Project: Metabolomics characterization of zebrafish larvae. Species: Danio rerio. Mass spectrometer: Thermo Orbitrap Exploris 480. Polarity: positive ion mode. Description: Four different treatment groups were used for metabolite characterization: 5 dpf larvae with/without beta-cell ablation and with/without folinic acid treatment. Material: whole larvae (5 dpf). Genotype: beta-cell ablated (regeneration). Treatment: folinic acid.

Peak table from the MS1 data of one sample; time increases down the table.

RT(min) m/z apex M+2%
1.99 380.116 1.2e5 -
1.99 522.289 1.2e5 -
1.99 316.157 1.2e5 -
1.99 398.198 1.1e5 -
1.99 390.231 1.1e5 -
1.99 166.086 1.1e5 -
1.99 325.201 1.1e5 -
1.99 473.268 1.0e5 -
1.99 274.274 1.0e5 -
1.99 349.143 1.0e5 -
1.99 243.138 1.0e5 -
1.99 261.069 1.0e5 -
1.99 504.263 9.8e4 -
1.99 432.278 9.8e4 -
1.99 734.629 9.3e4 -
1.99 402.231 9.1e4 -
1.99 447.382 8.8e4 -
1.99 440.340 8.8e4 -
1.99 360.183 8.7e4 -
1.99 484.366 8.7e4 -
1.99 372.220 8.7e4 -
1.99 359.208 8.5e4 -
2.00 408.277 1.5e5 -
2.00 402.195 1.1e5 -
2.00 599.310 8.9e4 -
2.01 532.331 1.3e5 -
2.01 481.298 1.3e5 -
2.01 408.241 8.7e4 -
2.02 454.389 3.2e5 -
2.02 294.173 3.0e5 -
2.02 401.342 2.8e5 -
2.02 292.158 2.2e5 -
2.02 364.215 2.2e5 -
2.02 381.170 1.7e5 -
2.02 590.389 1.1e5 -
2.02 446.327 8.6e4 -
2.03 428.210 2.5e5 -
2.03 376.252 2.0e5 -
2.03 462.174 2.0e5 -
2.03 302.142 1.9e5 -
2.03 318.137 1.7e5 -
2.03 316.122 1.4e5 -
2.03 256.090 1.2e5 -
2.03 394.262 1.1e5 -
2.03 474.216 9.8e4 -
2.03 591.395 9.8e4 -
2.05 98.071 8.5e5 -
2.05 380.247 2.3e5 -
2.07 278.142 2.7e5 -
2.07 376.216 2.0e5 -
2.07 330.246 1.8e5 -
2.07 233.190 1.2e5 -
2.07 520.330 8.9e4 -
2.07 314.106 8.7e4 -
2.07 266.027 8.5e4 -
2.07 259.169 8.3e4 -
2.08 249.000 5.0e5 7
2.08 466.176 3.0e5 -
2.08 449.149 2.4e5 -
2.08 274.011 2.4e5 -
2.08 169.043 1.4e5 -
2.08 304.121 1.2e5 -
2.09 402.158 5.8e5 -
2.09 383.331 5.8e5 -
2.09 388.143 5.0e5 -
2.09 276.126 3.8e5 -
2.09 376.143 3.1e5 -
2.09 374.127 2.7e5 -
2.09 354.173 2.7e5 -
2.09 280.158 2.6e5 -
2.09 348.184 2.5e5 -
2.09 470.257 1.7e5 -
2.09 372.184 1.7e5 -
2.09 816.601 1.4e5 20
2.09 493.259 1.3e5 -
2.09 409.331 1.1e5 -
2.09 498.214 9.7e4 -
2.10 346.168 2.9e5 -
2.10 444.242 2.4e5 -
2.10 374.200 2.2e5 -
2.10 415.321 1.4e5 -
2.10 458.221 1.1e5 -
2.10 266.142 1.0e5 -
2.12 451.165 4.8e5 -
2.12 476.231 3.7e5 -
2.12 548.325 3.2e5 -
2.12 253.086 2.2e5 -
2.12 362.200 2.0e5 -
2.12 366.231 1.8e5 -
2.12 466.120 1.5e5 -
2.12 430.262 1.2e5 -
2.12 468.191 1.2e5 -
2.12 537.284 1.1e5 -
2.12 442.226 1.0e5 -
2.12 446.182 9.1e4 -
2.12 225.091 8.7e4 -
2.13 264.127 1.9e5 -
2.13 334.169 1.8e5 -
2.15 322.168 3.3e5 -
2.15 352.215 2.3e5 -
2.15 252.126 1.4e5 -
2.15 395.237 1.0e5 -
2.15 538.520 8.3e4 -
2.16 392.186 2.5e5 -
2.16 312.217 2.2e5 -
2.16 330.137 2.0e5 -
2.16 353.269 1.4e5 -
2.16 370.145 1.2e5 -
2.16 253.122 1.2e5 -
2.16 397.141 8.4e4 -
2.17 386.163 8.7e5 -
2.17 359.164 7.8e5 -
2.17 430.380 6.4e5 10
2.17 350.200 5.8e5 5
2.17 429.373 4.2e5 -
2.17 320.153 3.4e5 -
2.17 284.122 3.4e5 -
2.17 260.168 3.2e5 -
2.17 341.154 2.9e5 -
2.17 250.111 2.1e5 -
2.17 610.432 2.0e5 -
2.17 384.149 1.5e5 -
2.17 381.146 1.0e5 -
2.17 323.143 8.9e4 -
2.19 624.447 5.8e5 9
2.19 426.195 2.0e5 -
2.19 606.413 1.1e5 -
2.20 306.173 4.0e5 -
2.20 358.295 1.2e5 -
2.20 360.275 9.2e4 -
2.21 336.184 5.4e5 -
2.21 277.180 5.1e5 -
2.21 499.353 3.0e5 -
2.21 349.274 3.0e5 -
2.21 338.200 1.9e5 -
2.21 335.220 1.7e5 -
2.21 596.416 1.5e5 -
2.21 383.279 1.3e5 -
2.21 272.222 1.2e5 -
2.21 299.162 1.2e5 -
2.21 344.280 1.2e5 -
2.21 786.528 1.1e5 -
2.21 372.148 1.1e5 -
2.21 372.275 1.1e5 -
2.21 349.199 1.0e5 -
2.21 236.165 9.5e4 -
2.21 324.184 8.8e4 -
2.21 340.194 8.7e4 -
2.22 309.206 6.9e5 -
2.22 313.237 5.6e5 -
2.22 328.212 3.6e5 -
2.22 318.173 2.1e5 -
2.22 494.192 1.6e5 -
2.24 564.321 2.5e5 -
2.25 326.195 5.3e5 -
2.25 751.511 4.0e5 -
2.25 398.241 3.0e5 -
2.25 507.176 1.2e5 -
2.25 310.210 1.1e5 -
2.25 813.548 9.9e4 -
2.25 250.119 8.8e4 -
2.27 555.296 8.6e5 39
2.27 387.139 6.2e5 -
2.27 453.357 5.6e5 -
2.27 407.302 5.0e5 -
2.27 621.400 3.8e5 29
2.27 539.277 3.1e5 -
2.27 317.211 3.1e5 -
2.27 279.196 3.0e5 -
2.27 281.211 3.0e5 -
2.27 390.195 2.9e5 -
2.27 311.222 2.8e5 -
2.27 381.315 2.8e5 -
2.27 640.442 2.6e5 -
2.27 574.314 2.4e5 -
2.27 159.117 2.3e5 -
2.27 460.151 2.3e5 -
2.27 237.112 2.1e5 -
2.27 265.180 2.0e5 -
2.27 452.322 1.9e5 -
2.27 392.255 1.9e5 -
2.27 327.217 1.9e5 -
2.27 291.232 1.9e5 -
2.27 209.096 1.8e5 -
2.27 532.331 1.8e5 -
2.27 137.587 1.7e5 -
2.27 255.196 1.7e5 -
2.27 449.349 1.6e5 -
2.27 452.374 1.6e5 -
2.27 193.101 1.6e5 -
2.27 341.196 1.4e5 -
2.27 473.337 1.3e5 -
2.27 255.123 1.3e5 -
2.27 253.195 1.2e5 -
2.27 309.170 1.2e5 -
2.27 411.231 1.2e5 -
2.27 358.259 1.1e5 -
2.27 286.210 1.1e5 -
2.27 356.243 1.1e5 -
2.27 343.230 1.1e5 -
2.27 231.174 1.1e5 -
2.27 434.312 1.0e5 -
2.27 578.372 1.0e5 -
2.27 431.068 9.9e4 -
2.27 416.301 9.1e4 -
2.27 213.164 8.9e4 -
2.27 623.504 8.9e4 -
2.27 394.226 8.5e4 -
2.27 296.152 8.5e4 -
2.27 458.311 8.3e4 -
2.28 294.206 5.0e5 -
2.28 475.339 4.7e5 -
2.28 389.112 3.6e5 -
2.28 564.356 3.4e5 -
2.28 329.153 3.3e5 -
2.28 221.117 2.7e5 -
2.28 293.175 2.7e5 -
2.28 484.400 2.3e5 -
2.28 268.199 2.2e5 -
2.28 209.117 2.1e5 -
2.28 406.205 2.0e5 -
2.28 479.283 1.4e5 -
2.28 415.321 1.4e5 -
2.28 297.206 1.3e5 -
2.28 232.170 1.3e5 -
2.28 161.096 1.1e5 -
2.28 319.227 1.0e5 -
2.28 302.160 9.5e4 -
2.28 369.183 8.5e4 -
2.29 222.103 1.4e5 -
2.29 344.207 1.3e5 -
2.29 301.217 1.1e5 -
2.29 305.248 1.1e5 -
2.29 314.232 1.1e5 -
2.29 530.315 8.7e4 -
2.30 285.206 7.1e5 -
2.30 344.243 6.0e5 -
2.30 342.227 5.1e5 -
2.30 269.086 3.6e5 -
2.30 258.170 3.3e5 -
2.30 236.128 3.1e5 -
2.30 274.084 2.5e5 -
2.30 300.217 2.2e5 -
2.30 358.222 2.2e5 -
2.30 366.249 1.9e5 -
2.30 286.201 1.9e5 -
2.30 427.353 1.9e5 -
2.30 307.190 1.8e5 -
2.30 316.248 1.6e5 -
2.30 812.544 1.6e5 -
2.30 257.057 1.6e5 -
2.30 298.201 1.4e5 -
2.30 223.112 1.4e5 -
2.30 567.368 1.0e5 -
2.30 294.137 1.0e5 -
2.30 305.211 9.1e4 -
2.31 776.656 8.2e5 -
2.31 295.190 6.5e5 -
2.31 372.128 5.1e5 -
2.31 346.214 4.8e5 -
2.31 297.243 4.5e5 -
2.31 366.300 4.4e5 -
2.31 302.150 3.9e5 -
2.31 253.180 3.8e5 -
2.31 330.218 3.7e5 -
2.31 313.201 3.7e5 -
2.31 288.217 3.5e5 -
2.31 271.190 3.2e5 -
2.31 283.190 3.1e5 -
2.31 432.237 2.9e5 -
2.31 415.212 2.9e5 -
2.31 269.175 2.8e5 -
2.31 774.649 2.6e5 -
2.31 272.185 2.6e5 -
2.31 345.185 2.5e5 -
2.31 237.185 2.4e5 -
2.31 300.180 2.3e5 -
2.31 299.185 2.1e5 -
2.31 715.371 2.0e5 -
2.31 315.080 1.8e5 -
2.31 256.155 1.8e5 -
2.31 241.180 1.7e5 -
2.31 348.212 1.5e5 -
2.31 473.266 1.4e5 -
2.31 346.259 1.4e5 -
2.31 337.199 1.4e5 -
2.31 239.212 1.3e5 -
2.31 314.196 1.3e5 -
2.31 232.137 1.3e5 -
2.31 201.033 1.2e5 -
2.31 283.227 1.2e5 -
2.31 308.207 1.2e5 -
2.31 323.222 1.1e5 -
2.31 502.338 1.1e5 -
2.31 239.201 1.1e5 -
2.31 340.212 8.9e4 -
2.31 508.199 8.9e4 -
2.31 338.269 8.8e4 -
2.31 337.237 8.6e4 -
2.32 404.220 7.4e5 -
2.32 256.227 6.5e5 -
2.32 775.652 5.1e5 -
2.32 250.180 4.2e5 -
2.32 293.211 3.5e5 -
2.32 239.082 2.1e5 -
2.32 165.078 2.0e5 -
2.32 265.216 1.8e5 -
2.32 258.206 1.7e5 -
2.32 804.679 1.7e5 -
2.32 510.248 1.6e5 -
2.32 326.205 1.5e5 -
2.32 399.250 1.3e5 -
2.32 270.170 1.2e5 -
2.32 74.065 1.2e5 -
2.32 317.026 1.2e5 -
2.32 339.217 9.9e4 -
2.32 803.675 8.5e4 -
2.32 388.269 8.4e4 -
2.33 269.231 8.3e5 -
2.33 294.228 4.1e5 -
2.33 199.180 3.0e5 -
2.33 187.126 2.2e5 -
2.33 334.053 2.0e5 -
2.33 225.185 1.5e5 -
2.34 97.836 3.4e5 -
2.34 267.236 2.8e5 -
2.34 225.196 2.5e5 -
2.34 327.134 2.2e5 -
2.34 283.246 1.7e5 -
2.37 311.179 6.4e5 -
2.37 271.101 3.7e5 -
2.37 97.947 2.1e5 -
2.37 432.252 2.0e5 -
2.37 271.227 1.8e5 -
2.37 158.154 1.8e5 -
2.37 759.629 1.4e5 -
2.37 296.293 1.2e5 -
2.37 852.519 1.0e5 -
2.38 282.243 8.6e5 -
2.38 274.165 8.4e5 -
2.38 854.496 8.3e5 -
2.38 368.265 8.2e5 -
2.38 330.058 5.6e5 -
2.38 171.138 5.2e5 -
2.38 296.280 5.2e5 -
2.38 294.264 4.3e5 -
2.38 322.274 3.9e5 -
2.38 311.241 3.8e5 -
2.38 327.300 3.4e5 -
2.38 426.306 3.3e5 -
2.38 173.154 3.1e5 -
2.38 230.175 3.1e5 -
2.38 246.170 2.4e5 -
2.38 253.155 2.2e5 -
2.38 229.180 2.2e5 -
2.38 298.082 2.1e5 -
2.38 235.206 2.1e5 -
2.38 252.240 2.1e5 -
2.38 278.220 2.1e5 -
2.38 279.093 2.0e5 -
2.38 244.191 2.0e5 -
2.38 296.287 2.0e5 -
2.38 351.238 1.9e5 -
2.38 275.201 1.9e5 -
2.38 329.317 1.8e5 -
2.38 74.065 1.8e5 -
2.38 230.203 1.6e5 -
2.38 400.233 1.5e5 -
2.38 313.285 1.4e5 -
2.38 167.055 1.2e5 -
2.38 367.303 1.2e5 -
2.38 300.253 1.0e5 -
2.38 357.311 1.0e5 -
2.39 183.078 6.2e5 -
2.39 372.347 2.5e5 -
2.39 277.202 2.0e5 -
2.39 190.071 1.3e5 -
2.39 437.374 1.2e5 -
2.39 384.311 1.0e5 -
2.39 224.063 1.0e5 -
2.40 252.232 8.8e5 -
2.40 334.251 7.2e5 -
2.40 584.605 6.7e5 -
2.40 284.122 5.1e5 -
2.40 583.602 4.2e5 -
2.40 299.062 2.6e5 -
2.40 223.169 2.5e5 -
2.40 354.312 2.3e5 -
2.40 212.118 2.1e5 -
2.40 239.128 2.0e5 -
2.40 304.176 2.0e5 -
2.40 295.154 1.7e5 -
2.40 221.190 1.7e5 -
2.40 282.206 1.4e5 -
2.40 316.175 1.4e5 -
2.40 205.195 1.3e5 -
2.40 739.510 1.3e5 -
2.40 315.180 9.7e4 -
2.41 239.164 8.3e5 -
2.41 463.131 7.9e5 29
